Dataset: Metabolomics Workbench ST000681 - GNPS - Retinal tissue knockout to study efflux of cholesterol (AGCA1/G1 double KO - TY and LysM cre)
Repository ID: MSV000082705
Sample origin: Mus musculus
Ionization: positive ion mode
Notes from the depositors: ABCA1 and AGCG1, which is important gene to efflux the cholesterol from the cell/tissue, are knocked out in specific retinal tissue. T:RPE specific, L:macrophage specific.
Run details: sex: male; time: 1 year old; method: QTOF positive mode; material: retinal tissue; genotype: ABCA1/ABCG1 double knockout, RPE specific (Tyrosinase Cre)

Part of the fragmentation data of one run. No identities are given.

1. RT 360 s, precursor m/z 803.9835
{790.5615/39.2;764.5283/100.0;754.5302/5.9;732.5497/98.5;649.5146/20.6;623.4985/72.3;605.5388/17.8;604.5358/3.5;369.3522/7.8;184.0733/18.8}

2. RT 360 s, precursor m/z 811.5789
{811.5840/100.0;804.5480/2.8;790.6311/1.0;790.5875/2.8;790.5444/6.1;764.5394/17.4;754.5326/1.4;732.5502/21.0;649.5149/4.0;627.5338/1.7;626.5210/5.0;623.5043/12.6;605.5418/3.3;577.5249/0.7;369.3536/0.9;188.0818/0.7;187.0808/2.2;186.0785/8.1;185.0776/6.0;184.0735/12.7}

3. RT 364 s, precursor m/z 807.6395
{805.0000/16.5;185.0753/29.6;184.9617/4.4;184.8566/4.0;184.0731/100.0;125.0003/6.4}

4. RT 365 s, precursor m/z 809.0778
{807.5710/55.2;186.0778/13.0;185.0763/29.1;184.0736/100.0;125.0000/3.2}

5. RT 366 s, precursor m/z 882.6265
{832.5859/100.0;782.5694/4.5;697.5109/7.4;184.0737/91.6}

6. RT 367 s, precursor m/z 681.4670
{681.4727/51.3;164.9841/4.4;119.0871/100.0}

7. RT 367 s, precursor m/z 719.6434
{717.3027/3.9;701.5842/6.9;700.5756/5.3;698.4979/5.4;682.5603/12.3;681.4733/11.0;520.5101/5.5;264.2700/5.0;186.0789/18.2;185.0773/42.0;184.0743/100.0}

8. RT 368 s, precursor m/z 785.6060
{782.5694/55.1;186.0786/13.6;185.0775/18.9;184.0745/100.0}

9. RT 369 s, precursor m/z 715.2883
{690.5399/100.0;549.4884/47.0;184.0740/33.4}

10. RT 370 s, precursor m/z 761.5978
{759.1507/5.4;746.5248/45.3;722.5571/70.7;690.5397/6.7;605.4962/3.3;383.2589/11.7;364.2584/6.9;187.0800/4.1;186.0782/28.0;185.0767/39.1;184.0742/100.0}

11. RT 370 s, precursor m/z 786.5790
{780.5525/46.7;743.4604/17.2;721.4785/7.2;651.5379/7.8;645.4854/26.4;623.5015/100.0;597.4841/5.5;186.0774/3.3;185.0770/3.6;184.0737/10.1;164.0084/3.1}

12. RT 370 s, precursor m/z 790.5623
{786.5049/100.0;780.5436/12.6;743.4569/13.6;732.5499/12.6;649.5196/15.2;645.4849/24.5;623.5027/24.9;184.0728/10.1}

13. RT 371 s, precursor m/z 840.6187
{820.5839/35.0;804.5526/17.3;792.5606/4.2;790.5525/3.2;786.5070/5.5;782.5677/70.1;699.5328/100.0;655.5566/9.0;184.0740/13.5}

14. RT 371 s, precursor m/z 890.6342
{890.6354/25.1;854.5671/47.6;840.5471/85.9;832.5831/87.8;820.5809/8.9;795.4881/6.8;782.5680/55.9;699.5333/100.0;671.4943/6.6;655.5612/5.6;184.0743/18.2}

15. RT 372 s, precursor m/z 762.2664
{756.5515/18.6;623.5012/100.0;577.5177/8.7;186.0787/8.6;185.0770/8.6;184.0739/51.0}

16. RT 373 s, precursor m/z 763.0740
{756.5974/4.4;756.5579/11.8;623.4993/100.0;578.5255/4.9;577.5183/20.0;186.0768/13.0;185.0772/12.5;184.0731/81.6}

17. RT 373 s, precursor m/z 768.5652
{763.5924/23.3;762.5890/51.7;627.5143/100.0;626.5117/22.8;625.5082/37.8;624.5072/5.0;623.5017/12.7;599.4995/16.1;184.0743/4.6}

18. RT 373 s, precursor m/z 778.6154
{768.5380/100.0;763.5900/5.1;762.5884/11.4;720.5526/36.2;627.5161/71.5;626.5120/16.5;625.5070/28.0;623.5020/76.8;599.5044/9.8;184.0737/64.9}

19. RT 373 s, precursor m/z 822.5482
{778.5923/100.0;778.5124/5.1;768.5354/8.3;764.5150/17.7;720.5505/11.6;637.5536/28.8;627.5128/3.7;623.5023/44.9;184.0734/19.8}

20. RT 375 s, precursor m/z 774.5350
{774.5436/24.0;740.5237/26.1;633.5234/11.9;599.5030/100.0;313.2743/16.9}

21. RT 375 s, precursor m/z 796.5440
{784.5856/100.0;361.2742/25.0;338.3050/5.7;184.0735/50.5}

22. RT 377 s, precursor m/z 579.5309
{579.5354/100.0;577.6927/1.1;536.5015/1.8;518.4960/12.9;500.4832/1.6;301.1446/0.8;280.2659/2.0;262.2546/13.6;253.2544/2.5;250.2539/1.4}

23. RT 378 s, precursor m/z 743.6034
{716.5558/75.6;602.5140/83.9;601.5117/15.6;600.5080/19.6;575.5059/100.0;315.2808/3.8;314.2783/4.8;313.2746/3.4;184.0744/47.9}

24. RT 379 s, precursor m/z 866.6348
{858.6008/79.5;808.5847/91.8;725.5501/100.0;681.5707/3.3;184.0740/21.9}

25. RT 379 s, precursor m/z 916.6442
{916.6564/17.0;866.5710/92.4;858.5981/57.5;808.5859/62.8;725.5513/100.0;184.0735/12.5}

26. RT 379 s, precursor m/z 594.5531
{594.5541/19.2;518.4901/86.3;500.4817/7.7;280.2664/12.9;262.2511/100.0;250.2571/11.3;159.0648/3.1;59.0633/24.9}

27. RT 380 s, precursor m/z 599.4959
{594.5538/35.6;594.4621/3.3;594.4464/3.5;518.4921/100.0;500.4802/5.0;488.4720/3.2;313.2718/10.4;280.2628/9.6;262.2523/80.4;250.2543/4.7}

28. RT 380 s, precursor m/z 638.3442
{621.3084/78.5;599.4987/86.6;599.4307/4.6;594.5536/31.8;565.2612/8.9;518.4921/100.0;509.1793/16.8;500.4789/7.4;488.4724/5.0;335.1714/4.8;313.2731/11.1;280.2653/6.8;271.2067/4.5;262.2538/59.5;250.2516/10.2}

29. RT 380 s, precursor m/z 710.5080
{710.5152/56.0;638.3400/17.8;621.5690/3.1;621.3071/100.0;599.5000/60.7;594.5500/23.0;569.5074/3.0;569.4869/3.7;565.2444/16.1;518.4919/71.7;509.1878/22.7;500.4906/3.1;500.4702/3.2;453.1281/10.7;361.2712/13.9;350.2489/7.8;335.1662/6.0;313.2815/6.0;313.2670/5.4;280.2684/3.3;279.1148/7.5;271.2052/5.2;262.2545/40.7;223.0521/6.6}

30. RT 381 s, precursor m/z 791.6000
{650.5204/100.0;649.5183/39.1;606.5534/19.1;605.5493/6.8;184.0740/11.0}

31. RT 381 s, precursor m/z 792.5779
{792.5690/100.0;734.5665/3.0;651.5236/42.1;650.5226/44.3;649.5174/6.1;607.5550/5.5;606.5549/5.3;184.0736/15.1}

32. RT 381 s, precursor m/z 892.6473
{892.6528/31.1;884.6146/62.6;848.6041/8.7;834.5975/100.0;820.5833/57.4;790.5716/10.3;699.5322/3.1;184.0739/23.0}

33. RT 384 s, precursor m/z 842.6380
{784.5816/100.0;768.5543/10.0;701.5469/10.5;657.5708/31.1;656.5652/5.5;655.5609/3.8;627.5236/12.9;579.5336/25.3;184.0732/12.6}

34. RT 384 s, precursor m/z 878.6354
{842.5736/60.8;820.5801/15.8;784.5828/100.0;701.5498/13.8;657.5681/43.1;656.5645/7.0;655.5650/4.3;184.0726/21.7}

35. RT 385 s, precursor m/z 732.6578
{730.2739/9.1;714.5976/19.1;625.5198/3.0;185.0758/40.3;184.9620/6.0;184.8565/3.0;184.0734/100.0;125.0006/6.6}

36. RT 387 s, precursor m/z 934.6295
{934.6301/85.7;834.5988/100.0;184.0732/26.5}

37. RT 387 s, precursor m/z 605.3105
{605.3164/100.0;575.3008/35.8;428.2716/1.4;117.0109/14.3;53.0429/1.6}

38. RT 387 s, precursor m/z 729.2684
{605.5524/15.8;605.3145/100.0;575.3091/36.2;347.1728/3.2}

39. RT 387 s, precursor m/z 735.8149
{733.2297/27.4;552.5049/5.1;497.3426/9.4;496.3385/4.0;479.3315/5.8;478.3292/3.7;185.0746/58.2;184.9647/6.7;184.8557/11.5;184.0727/100.0;124.9998/14.0;86.0977/6.0}

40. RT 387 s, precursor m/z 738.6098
{735.5715/38.3;187.0810/3.8;186.0774/15.4;185.0758/29.7;184.0731/100.0;124.9998/4.1}
